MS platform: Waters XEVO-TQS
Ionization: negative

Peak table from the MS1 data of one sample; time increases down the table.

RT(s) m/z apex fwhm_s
454 230.791 1.1e6 18
454 449.789 1.0e6 37
457 308.253 1.8e6 11
462 140.905 2.1e6 40
462 201.022 1.9e6 11
462 140.713 1.6e6 24
465 332.195 2.4e6 21
465 140.649 2.2e6 21
465 140.777 1.6e6 18
465 449.917 1.4e6 42
468 121.058 1.6e6 13
468 201.086 1.5e6 18
468 118.945 1.5e6 26
468 332.899 1.2e6 24
468 76.817 8.1e5 21
470 283.094 4.1e6 18
470 95.128 3.4e6 21
470 118.689 2.5e6 24
470 331.683 2.4e6 18
470 172.980 2.2e6 16
470 331.491 1.9e6 26
470 165.298 1.3e6 24
473 331.811 4.4e6 16
473 283.350 3.7e6 16
473 331.555 2.8e6 13
473 332.003 2.7e6 29
473 331.747 2.7e6 18
473 332.131 2.7e6 24
473 331.875 2.6e6 29
473 331.619 2.6e6 13
473 331.939 2.4e6 21
473 331.427 1.9e6 16
473 119.137 1.8e6 18
473 332.067 1.7e6 32
473 62.091 1.7e6 21
473 331.363 1.6e6 24
473 331.299 1.6e6 13
473 200.958 1.5e6 21
473 61.899 1.3e6 18
473 116.448 1.3e6 18
